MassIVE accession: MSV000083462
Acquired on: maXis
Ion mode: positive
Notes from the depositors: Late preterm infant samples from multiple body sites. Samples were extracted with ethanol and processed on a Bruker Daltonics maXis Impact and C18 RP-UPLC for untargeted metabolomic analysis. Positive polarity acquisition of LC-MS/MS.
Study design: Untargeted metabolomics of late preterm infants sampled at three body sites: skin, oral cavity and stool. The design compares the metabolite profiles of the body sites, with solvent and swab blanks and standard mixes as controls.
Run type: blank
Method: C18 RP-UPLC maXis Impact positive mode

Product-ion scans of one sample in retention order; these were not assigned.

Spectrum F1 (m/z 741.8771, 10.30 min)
99.081 (32)
117.091 (70)
157.122 (31)
175.132 (55)
186.124 (32)
351.226 (31)
380.246 (56)
389.250 (58)
409.266 (85)
409.768 (38)
438.288 (88)
438.789 (52)
447.292 (76)
467.309 (100)
467.811 (48)
496.331 (84)
496.832 (55)
505.333 (64)
525.350 (70)
525.853 (39)
554.371 (45)
554.872 (35)
563.377 (62)
583.396 (33)
583.895 (31)
621.417 (58)
679.460 (66)
737.504 (77)

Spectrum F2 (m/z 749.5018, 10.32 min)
117.091 (4)
679.462 (5)
745.180 (7)
745.516 (23)
745.850 (100)
746.184 (52)
746.520 (18)
746.853 (4)

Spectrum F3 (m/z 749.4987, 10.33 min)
679.455 (6)
737.501 (4)
745.172 (4)
745.515 (24)
745.848 (100)
746.185 (56)
746.519 (21)
746.850 (6)

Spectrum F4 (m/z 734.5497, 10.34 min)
99.081 (37)
108.086 (47)
115.076 (45)
117.091 (100)
157.122 (41)
175.132 (81)
186.124 (40)
233.173 (64)
313.198 (29)
331.210 (27)
351.225 (32)
371.241 (34)
380.248 (54)
389.249 (70)
409.268 (85)
438.287 (67)
438.788 (29)
447.293 (95)
467.309 (95)
467.812 (35)
496.330 (56)
496.832 (33)
505.333 (70)
525.353 (47)
554.372 (43)
563.378 (54)
621.416 (55)
679.461 (54)

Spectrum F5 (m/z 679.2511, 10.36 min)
337.104 (51)
338.108 (12)
365.134 (100)
366.139 (19)
367.138 (4)

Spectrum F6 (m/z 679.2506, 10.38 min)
337.104 (48)
338.105 (10)
365.135 (100)
366.138 (27)

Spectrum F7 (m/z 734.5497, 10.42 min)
87.045 (27)
99.081 (30)
108.086 (50)
115.075 (37)
117.091 (100)
157.105 (26)
157.121 (40)
175.133 (71)
186.124 (44)
233.174 (47)
313.198 (27)
371.239 (30)
380.246 (46)
389.251 (59)
409.266 (78)
409.768 (25)
438.290 (68)
438.792 (36)
447.292 (97)
467.309 (68)
496.329 (71)
496.832 (29)
505.336 (76)
525.353 (42)
554.370 (38)
563.374 (62)
621.416 (48)
679.464 (50)

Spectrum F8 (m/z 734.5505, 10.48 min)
99.080 (30)
108.086 (47)
115.075 (32)
117.091 (100)
137.107 (26)
157.121 (42)
175.132 (70)
186.124 (43)
233.173 (45)
313.196 (22)
380.245 (45)
389.251 (65)
409.267 (65)
438.286 (67)
438.789 (37)
447.291 (77)
467.309 (47)
467.810 (31)
496.332 (61)
496.832 (31)
505.336 (58)
525.350 (38)
554.370 (29)
563.375 (49)
583.392 (21)
621.420 (47)
622.415 (21)
679.459 (41)

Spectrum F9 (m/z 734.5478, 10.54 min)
99.081 (42)
108.086 (59)
115.074 (37)
117.091 (93)
157.104 (30)
157.122 (44)
175.132 (88)
186.124 (39)
233.174 (53)
351.226 (33)
380.247 (51)
389.250 (69)
409.266 (80)
409.768 (32)
438.289 (90)
438.790 (48)
447.292 (85)
467.309 (100)
467.812 (33)
496.333 (64)
496.830 (36)
505.334 (78)
525.351 (50)
554.374 (38)
563.376 (62)
621.416 (49)
679.458 (70)
680.465 (31)

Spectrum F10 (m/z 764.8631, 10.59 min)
115.075 (10)
117.091 (9)
186.125 (12)
233.174 (10)
380.247 (15)
389.248 (12)
409.267 (18)
409.771 (9)
437.280 (10)
438.288 (25)
438.791 (14)
447.291 (17)
466.305 (9)
467.311 (19)
467.809 (11)
496.327 (26)
496.834 (9)
525.349 (22)
525.846 (9)
554.376 (11)
563.379 (12)
583.393 (11)
621.422 (21)
679.458 (15)
737.500 (12)
738.509 (10)
745.516 (11)
764.865 (100)

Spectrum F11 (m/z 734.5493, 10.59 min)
99.080 (38)
108.087 (31)
115.075 (29)
117.091 (100)
137.106 (24)
157.122 (44)
175.132 (63)
186.123 (30)
233.173 (54)
351.224 (32)
380.244 (40)
389.251 (53)
409.269 (55)
429.280 (26)
438.290 (54)
438.787 (28)
447.293 (80)
467.312 (57)
467.814 (32)
496.330 (53)
505.330 (54)
525.350 (39)
554.375 (35)
554.870 (22)
563.378 (42)
621.419 (39)
622.423 (25)
679.458 (30)

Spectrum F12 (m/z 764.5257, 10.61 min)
99.082 (7)
115.077 (8)
117.090 (8)
157.123 (7)
175.132 (11)
186.124 (9)
233.173 (7)
380.245 (11)
389.249 (8)
409.269 (10)
438.286 (16)
438.791 (8)
447.291 (11)
467.311 (15)
467.810 (7)
496.331 (12)
496.830 (8)
505.333 (8)
525.351 (12)
525.849 (8)
554.374 (6)
563.378 (8)
583.401 (7)
612.411 (7)
621.423 (8)
679.461 (14)
737.507 (10)
764.529 (100)

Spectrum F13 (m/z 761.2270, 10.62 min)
115.076 (61)
117.091 (100)
157.121 (35)
175.133 (89)
233.173 (38)
351.226 (33)
380.244 (58)
387.233 (33)
389.248 (68)
409.263 (73)
438.286 (97)
438.788 (52)
447.293 (74)
467.307 (68)
496.331 (88)
496.836 (40)
505.334 (85)
525.350 (54)
525.855 (52)
554.371 (41)
563.380 (46)
583.394 (40)
612.417 (33)
621.421 (57)
641.436 (32)
679.458 (76)
680.462 (32)
737.498 (79)

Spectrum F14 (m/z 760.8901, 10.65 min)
99.080 (34)
117.090 (74)
157.120 (39)
175.132 (54)
186.123 (79)
215.146 (33)
233.174 (55)
313.198 (34)
380.246 (56)
389.251 (53)
409.266 (67)
409.771 (35)
438.286 (81)
438.789 (47)
447.292 (67)
467.305 (100)
467.812 (51)
496.332 (73)
496.836 (50)
505.333 (58)
525.353 (49)
554.373 (57)
563.374 (59)
583.393 (52)
621.417 (62)
679.458 (45)
680.463 (38)
737.502 (64)

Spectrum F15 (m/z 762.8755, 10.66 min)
99.080 (48)
117.090 (76)
157.105 (46)
157.122 (34)
175.132 (73)
186.124 (55)
233.174 (34)
380.246 (45)
380.749 (30)
389.250 (69)
409.266 (84)
438.291 (89)
438.789 (49)
447.291 (77)
467.308 (100)
467.809 (31)
496.330 (93)
496.833 (37)
505.333 (76)
525.350 (64)
525.847 (37)
554.372 (48)
563.382 (59)
583.392 (31)
621.419 (83)
679.457 (61)
737.503 (62)
738.510 (32)

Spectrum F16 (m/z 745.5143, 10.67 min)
99.080 (6)
115.076 (6)
117.091 (15)
157.104 (8)
157.121 (8)
175.133 (16)
186.123 (7)
233.176 (6)
380.245 (11)
389.249 (7)
409.267 (15)
438.287 (15)
438.789 (9)
447.290 (14)
467.309 (18)
467.809 (7)
496.333 (14)
496.832 (8)
505.335 (9)
525.351 (11)
525.856 (6)
554.371 (13)
563.378 (8)
621.415 (9)
679.460 (10)
737.500 (12)
738.506 (6)
745.515 (100)

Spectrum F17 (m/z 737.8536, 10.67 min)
87.045 (20)
99.079 (24)
108.085 (24)
115.076 (36)
117.091 (100)
137.107 (24)
157.102 (27)
157.122 (22)
175.132 (62)
186.125 (36)
233.174 (33)
313.199 (21)
380.244 (47)
389.248 (32)
409.269 (57)
438.288 (47)
438.790 (25)
447.292 (64)
467.312 (57)
496.329 (47)
496.830 (25)
505.332 (53)
525.352 (39)
525.855 (26)
554.374 (33)
563.376 (28)
621.417 (43)
679.460 (58)

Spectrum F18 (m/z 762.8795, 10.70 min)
99.081 (42)
115.075 (37)
117.092 (86)
157.123 (46)
175.132 (60)
186.123 (47)
215.145 (33)
233.177 (33)
380.246 (46)
389.253 (59)
409.267 (66)
409.768 (46)
438.288 (100)
438.791 (46)
447.290 (70)
467.309 (91)
496.330 (68)
496.833 (47)
505.333 (63)
525.349 (61)
525.855 (41)
554.373 (47)
554.875 (30)
563.375 (68)
612.416 (31)
621.418 (57)
679.463 (72)
737.503 (75)

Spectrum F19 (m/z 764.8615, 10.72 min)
117.091 (9)
157.122 (8)
175.132 (11)
186.123 (11)
215.145 (6)
233.174 (6)
380.245 (11)
389.252 (9)
409.267 (16)
438.287 (18)
438.790 (8)
447.292 (12)
467.309 (19)
467.810 (9)
496.330 (16)
496.833 (9)
505.334 (12)
525.352 (14)
525.854 (7)
554.371 (9)
554.874 (9)
563.376 (8)
583.392 (8)
612.418 (6)
621.416 (10)
679.458 (12)
737.500 (14)
764.863 (100)

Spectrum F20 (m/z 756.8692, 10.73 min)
99.080 (47)
108.086 (36)
115.076 (55)
117.091 (75)
157.121 (54)
175.133 (100)
186.123 (34)
233.175 (37)
380.246 (48)
389.249 (59)
409.268 (58)
409.771 (28)
438.287 (70)
447.291 (75)
467.308 (62)
467.809 (28)
496.328 (59)
496.836 (43)
505.335 (69)
525.350 (53)
554.374 (31)
563.375 (52)
621.417 (54)
679.463 (56)
737.503 (48)
754.177 (36)
754.510 (36)
754.852 (38)

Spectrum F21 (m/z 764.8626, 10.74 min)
99.081 (9)
117.092 (12)
175.132 (8)
186.124 (12)
351.227 (8)
380.245 (11)
389.249 (12)
409.267 (18)
409.768 (8)
438.290 (20)
438.791 (8)
447.292 (14)
467.308 (17)
467.814 (11)
496.330 (16)
496.830 (13)
505.333 (14)
525.351 (17)
525.854 (7)
554.372 (12)
554.876 (8)
563.376 (11)
583.396 (10)
621.420 (11)
679.461 (11)
737.503 (17)
738.508 (9)
764.864 (100)

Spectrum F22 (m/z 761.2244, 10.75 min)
99.081 (32)
117.091 (96)
157.121 (33)
175.133 (65)
186.125 (51)
233.174 (51)
351.225 (36)
380.247 (59)
389.250 (57)
409.267 (86)
409.768 (42)
438.288 (99)
438.791 (42)
447.292 (82)
467.310 (89)
467.811 (45)
496.330 (100)
496.831 (57)
505.335 (75)
525.354 (69)
525.851 (43)
554.374 (50)
554.874 (35)
563.376 (59)
583.393 (45)
621.417 (64)
679.463 (65)
737.504 (79)

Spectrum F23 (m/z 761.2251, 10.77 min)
99.080 (34)
117.091 (80)
157.120 (36)
175.133 (73)
186.124 (44)
233.174 (41)
313.198 (35)
351.225 (39)
380.243 (52)
389.251 (60)
409.268 (78)
438.288 (100)
438.791 (40)
447.291 (89)
467.307 (98)
467.810 (48)
496.331 (81)
496.834 (46)
505.334 (70)
525.352 (67)
525.851 (34)
554.371 (61)
563.374 (65)
583.395 (57)
612.414 (40)
621.421 (53)
679.460 (76)
737.502 (59)

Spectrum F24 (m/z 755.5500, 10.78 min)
99.080 (32)
108.087 (33)
115.074 (26)
117.091 (100)
157.104 (32)
157.121 (54)
175.132 (88)
186.123 (53)
233.175 (54)
351.226 (28)
380.246 (34)
389.250 (50)
409.265 (59)
438.287 (67)
438.791 (29)
447.293 (63)
467.313 (53)
467.812 (24)
496.328 (75)
496.830 (31)
505.333 (56)
525.353 (55)
525.853 (26)
554.875 (24)
563.377 (50)
621.420 (49)
679.460 (42)
737.503 (55)

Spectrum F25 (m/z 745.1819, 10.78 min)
87.045 (11)
99.081 (11)
108.087 (10)
115.075 (18)
117.092 (27)
137.106 (9)
157.120 (13)
175.132 (27)
186.123 (9)
233.172 (14)
380.245 (11)
389.250 (10)
409.264 (11)
438.289 (10)
438.786 (6)
447.296 (19)
467.307 (12)
496.326 (9)
505.333 (13)
525.356 (9)
554.375 (13)
554.879 (7)
563.376 (12)
621.419 (18)
622.423 (6)
679.464 (14)
737.501 (18)
745.180 (100)

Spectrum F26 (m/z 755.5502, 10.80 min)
99.081 (39)
108.086 (40)
115.075 (31)
117.091 (99)
157.104 (35)
157.123 (51)
175.133 (96)
186.124 (55)
233.174 (69)
380.244 (47)
389.251 (57)
409.269 (59)
438.287 (100)
447.292 (75)
467.310 (79)
467.810 (43)
496.329 (66)
496.833 (28)
505.335 (54)
525.355 (61)
554.370 (42)
554.877 (28)
563.376 (58)
583.393 (29)
583.896 (29)
621.416 (48)
679.461 (53)
737.501 (39)

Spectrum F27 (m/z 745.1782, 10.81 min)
87.047 (10)
99.080 (15)
108.086 (21)
115.076 (17)
117.091 (53)
137.108 (9)
157.122 (20)
166.129 (9)
175.132 (35)
186.125 (9)
233.172 (16)
313.195 (7)
389.248 (8)
409.264 (17)
438.288 (8)
447.293 (7)
467.305 (14)
467.809 (9)
496.334 (9)
505.332 (12)
525.355 (10)
554.374 (8)
554.878 (7)
563.382 (8)
621.418 (7)
679.460 (11)
737.499 (11)
745.180 (100)

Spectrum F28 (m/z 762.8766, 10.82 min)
99.081 (31)
117.091 (84)
157.104 (36)
157.122 (43)
175.133 (78)
186.124 (45)
233.174 (45)
380.246 (54)
380.749 (30)
389.250 (55)
409.268 (67)
409.770 (31)
438.290 (97)
438.790 (31)
447.293 (87)
467.308 (100)
467.809 (43)
496.330 (91)
496.833 (37)
505.335 (60)
525.353 (60)
525.853 (35)
554.370 (52)
554.873 (33)
563.376 (67)
621.420 (65)
679.458 (67)
737.504 (74)

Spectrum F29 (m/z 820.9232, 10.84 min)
115.074 (30)
117.091 (63)
175.133 (77)
186.124 (56)
215.145 (35)
233.174 (38)
380.245 (29)
389.252 (40)
409.266 (58)
438.289 (58)
438.789 (34)
447.294 (54)
467.310 (63)
467.811 (41)
496.331 (59)
505.332 (40)
525.349 (52)
525.854 (32)
554.371 (49)
554.873 (32)
583.902 (29)
621.424 (33)
679.456 (29)
737.499 (48)
764.191 (51)
764.529 (100)
764.866 (62)
795.553 (32)

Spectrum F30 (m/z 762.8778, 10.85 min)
99.080 (40)
117.091 (97)
157.103 (35)
157.121 (34)
175.132 (69)
186.124 (48)
233.173 (38)
351.226 (44)
380.246 (58)
389.250 (63)
409.266 (77)
438.286 (100)
438.790 (43)
447.293 (86)
467.309 (97)
467.809 (46)
496.330 (91)
496.832 (39)
505.335 (80)
525.351 (62)
525.854 (37)
554.374 (64)
563.377 (71)
583.393 (39)
621.419 (70)
679.461 (70)
737.503 (76)
738.507 (32)

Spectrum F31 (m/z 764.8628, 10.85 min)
99.081 (7)
117.091 (11)
157.121 (7)
175.133 (9)
186.124 (10)
313.199 (7)
380.247 (12)
389.250 (11)
409.269 (17)
409.767 (8)
438.288 (22)
438.790 (11)
447.292 (14)
467.310 (20)
467.809 (12)
496.331 (18)
496.833 (10)
505.334 (10)
525.350 (12)
525.852 (8)
554.373 (9)
554.876 (9)
563.377 (10)
583.395 (9)
621.417 (11)
679.461 (12)
737.504 (14)
764.864 (100)

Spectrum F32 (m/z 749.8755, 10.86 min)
87.044 (21)
99.080 (16)
101.098 (11)
108.087 (75)
115.077 (33)
117.091 (100)
137.106 (36)
157.103 (24)
157.122 (31)
166.128 (30)
175.133 (65)
186.124 (18)
195.148 (14)
215.148 (16)
224.174 (10)
233.174 (38)
291.212 (9)
331.206 (10)
389.251 (27)
447.294 (19)
505.334 (30)
563.382 (15)
621.413 (17)
679.454 (19)
709.378 (33)
710.387 (24)
711.384 (17)
737.503 (17)

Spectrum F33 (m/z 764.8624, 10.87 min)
117.091 (10)
157.122 (7)
175.132 (9)
186.124 (6)
313.198 (7)
351.223 (6)
380.245 (14)
389.251 (10)
409.267 (17)
409.769 (8)
438.286 (20)
438.790 (10)
447.293 (14)
467.309 (23)
467.811 (10)
496.331 (17)
496.832 (8)
505.336 (10)
525.352 (17)
525.851 (10)
554.373 (10)
554.873 (6)
563.375 (9)
583.393 (8)
621.416 (11)
679.461 (13)
737.502 (15)
764.863 (100)

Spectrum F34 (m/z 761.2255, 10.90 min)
99.081 (41)
117.091 (85)
157.121 (33)
175.133 (67)
186.124 (36)
233.175 (37)
351.226 (32)
380.246 (60)
389.251 (65)
409.267 (81)
409.770 (33)
438.289 (99)
438.790 (61)
447.294 (81)
467.310 (100)
467.812 (53)
496.330 (87)
496.832 (61)
505.334 (68)
525.351 (85)
525.853 (48)
554.373 (68)
554.877 (33)
563.375 (56)
583.397 (40)
621.418 (64)
679.462 (64)
737.504 (75)

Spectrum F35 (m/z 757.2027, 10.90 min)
99.080 (35)
108.086 (32)
115.075 (42)
117.091 (100)
157.103 (27)
157.123 (36)
175.133 (89)
186.124 (44)
233.174 (51)
291.217 (29)
380.246 (45)
389.251 (69)
409.266 (62)
438.288 (69)
438.792 (28)
447.291 (92)
467.310 (66)
467.809 (31)
496.331 (50)
496.832 (30)
505.334 (79)
525.350 (44)
525.852 (28)
554.374 (32)
563.376 (69)
621.419 (65)
679.460 (68)
737.503 (54)

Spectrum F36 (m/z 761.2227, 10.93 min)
99.081 (42)
117.091 (88)
157.121 (36)
175.132 (65)
186.123 (39)
233.174 (42)
351.226 (38)
380.245 (66)
380.749 (34)
389.251 (61)
409.269 (87)
409.767 (41)
438.287 (100)
438.790 (45)
447.293 (86)
467.309 (94)
467.811 (57)
496.331 (88)
496.830 (52)
505.333 (70)
525.352 (70)
525.852 (40)
554.372 (70)
563.377 (61)
583.395 (51)
621.417 (74)
679.461 (73)
737.503 (77)

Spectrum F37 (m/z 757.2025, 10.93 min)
115.074 (33)
117.091 (100)
157.105 (32)
157.121 (43)
175.132 (67)
186.124 (42)
233.175 (55)
313.198 (23)
380.246 (41)
389.250 (51)
409.267 (52)
438.288 (75)
438.790 (25)
447.291 (75)
467.308 (68)
467.810 (35)
496.330 (53)
496.835 (28)
505.333 (66)
525.352 (47)
525.851 (25)
554.372 (43)
554.872 (24)
563.376 (50)
583.392 (33)
621.417 (49)
679.461 (54)
737.501 (56)

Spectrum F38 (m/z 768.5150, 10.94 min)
764.528 (20)
764.863 (100)
765.198 (64)
765.532 (27)
765.866 (9)

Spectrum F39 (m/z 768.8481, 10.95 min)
99.080 (4)
249.061 (5)
261.134 (5)
679.454 (5)
737.502 (4)
764.532 (6)
764.863 (23)
765.197 (100)
765.531 (54)
765.866 (25)
766.199 (7)

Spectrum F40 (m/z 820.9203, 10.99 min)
117.090 (58)
157.106 (40)
157.120 (43)
175.132 (78)
233.172 (40)
380.243 (40)
409.267 (55)
409.769 (31)
438.289 (52)
438.790 (37)
447.293 (59)
467.308 (62)
467.811 (33)
496.327 (68)
496.831 (40)
505.338 (33)
525.351 (66)
525.853 (38)
554.363 (35)
583.391 (55)
621.412 (41)
679.457 (41)
737.502 (64)
764.193 (75)
764.529 (100)
764.866 (55)
765.201 (39)
795.545 (65)

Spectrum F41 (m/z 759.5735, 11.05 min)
117.090 (71)
157.104 (33)
157.120 (30)
175.133 (60)
186.124 (42)
233.174 (42)
371.238 (29)
380.245 (64)
380.749 (30)
389.251 (55)
409.268 (84)
438.289 (95)
438.791 (34)
447.292 (73)
467.308 (86)
467.811 (46)
496.331 (100)
496.830 (42)
505.335 (60)
525.353 (66)
525.852 (41)
554.372 (57)
554.873 (34)
563.377 (51)
583.394 (38)
621.416 (53)
679.463 (53)
737.501 (62)

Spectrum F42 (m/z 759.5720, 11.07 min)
117.091 (78)
157.122 (36)
175.133 (67)
186.123 (42)
233.174 (39)
371.242 (34)
380.245 (69)
389.250 (62)
409.267 (99)
409.768 (38)
438.288 (100)
438.788 (48)
447.291 (86)
467.309 (100)
467.812 (41)
496.329 (90)
496.832 (48)
505.333 (71)
525.352 (70)
525.850 (36)
554.373 (55)
554.873 (30)
563.375 (54)
583.392 (36)
612.415 (32)
621.418 (52)
679.461 (61)
737.501 (60)

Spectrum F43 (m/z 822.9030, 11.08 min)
99.081 (13)
117.091 (9)
157.106 (8)
175.133 (9)
186.123 (11)
389.249 (9)
409.267 (12)
438.287 (22)
438.791 (9)
447.290 (13)
467.312 (20)
467.812 (15)
496.329 (22)
496.830 (13)
525.352 (17)
525.845 (9)
554.373 (16)
583.392 (11)
583.893 (9)
612.412 (10)
679.464 (13)
737.500 (11)
764.194 (13)
764.528 (15)
764.862 (18)
765.200 (10)
795.540 (13)
822.905 (100)

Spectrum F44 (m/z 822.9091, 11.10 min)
99.081 (8)
117.091 (10)
175.134 (11)
186.125 (15)
351.224 (7)
371.237 (7)
380.248 (11)
389.252 (7)
409.269 (13)
438.289 (19)
447.291 (14)
467.311 (17)
496.332 (22)
496.831 (15)
525.352 (16)
525.856 (10)
554.374 (12)
554.872 (9)
583.392 (12)
621.417 (8)
679.458 (8)
737.503 (8)
764.193 (12)
764.539 (17)
764.865 (14)
795.548 (10)
796.545 (8)
822.907 (100)

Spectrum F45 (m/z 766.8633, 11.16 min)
764.195 (72)
764.529 (100)
764.864 (65)
765.198 (33)

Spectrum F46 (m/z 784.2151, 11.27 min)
99.080 (11)
117.090 (11)
157.122 (10)
175.133 (8)
186.125 (12)
380.247 (12)
409.269 (15)
409.772 (8)
438.287 (24)
438.791 (14)
447.291 (17)
467.308 (16)
467.809 (12)
495.318 (9)
496.331 (13)
496.832 (12)
505.335 (11)
525.351 (19)
525.851 (13)
554.371 (14)
554.878 (10)
563.383 (11)
583.391 (10)
621.414 (9)
679.457 (11)
737.499 (12)
764.193 (10)
784.210 (100)

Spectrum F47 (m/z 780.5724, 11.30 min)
99.079 (47)
115.074 (33)
117.092 (89)
175.133 (58)
186.125 (56)
233.171 (42)
380.247 (45)
389.250 (65)
409.266 (64)
409.768 (34)
438.289 (46)
438.792 (36)
447.291 (65)
467.309 (100)
467.811 (37)
496.333 (80)
496.832 (41)
505.333 (54)
525.352 (88)
525.855 (48)
554.372 (51)
554.868 (33)
563.375 (68)
583.392 (54)
612.412 (33)
621.414 (51)
679.462 (42)
737.497 (62)

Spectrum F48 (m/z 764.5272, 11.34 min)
87.045 (4)
99.080 (4)
117.091 (10)
157.103 (4)
157.121 (5)
175.132 (5)
186.124 (6)
380.248 (7)
389.249 (8)
409.266 (12)
409.767 (4)
438.288 (9)
438.791 (6)
447.291 (8)
467.310 (13)
467.812 (9)
496.329 (8)
496.836 (6)
505.336 (8)
525.356 (8)
525.855 (6)
554.375 (6)
563.378 (7)
621.424 (6)
679.458 (6)
737.505 (8)
738.508 (4)
764.528 (100)

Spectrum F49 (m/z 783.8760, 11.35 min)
99.081 (5)
117.091 (8)
157.122 (5)
175.133 (5)
186.123 (7)
233.173 (7)
380.246 (5)
389.248 (9)
409.267 (9)
438.289 (10)
438.792 (6)
447.290 (7)
467.307 (16)
467.813 (8)
496.329 (10)
496.832 (5)
505.333 (7)
525.351 (9)
525.853 (4)
554.371 (5)
563.375 (5)
583.395 (8)
612.412 (4)
621.420 (5)
679.460 (9)
680.459 (4)
737.503 (6)
783.875 (100)

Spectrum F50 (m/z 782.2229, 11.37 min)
99.080 (37)
115.075 (48)
117.091 (82)
175.133 (70)
186.121 (45)
233.174 (39)
313.198 (41)
380.244 (81)
389.249 (51)
409.266 (79)
409.769 (32)
438.287 (87)
438.789 (52)
447.294 (82)
467.308 (100)
467.812 (53)
496.330 (96)
496.835 (44)
505.335 (73)
525.353 (71)
525.855 (35)
554.368 (52)
554.875 (34)
563.375 (44)
583.394 (57)
621.413 (41)
679.460 (54)
737.505 (83)

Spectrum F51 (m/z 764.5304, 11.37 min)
117.091 (11)
175.132 (5)
186.124 (5)
313.198 (5)
351.229 (7)
380.248 (5)
389.251 (7)
409.264 (10)
409.771 (4)
438.287 (12)
438.795 (4)
447.294 (10)
467.307 (10)
467.813 (5)
496.328 (6)
496.833 (5)
505.337 (7)
525.348 (8)
525.854 (5)
554.367 (4)
554.876 (4)
563.376 (8)
583.401 (5)
583.895 (4)
621.419 (5)
679.454 (7)
737.507 (7)
764.528 (100)
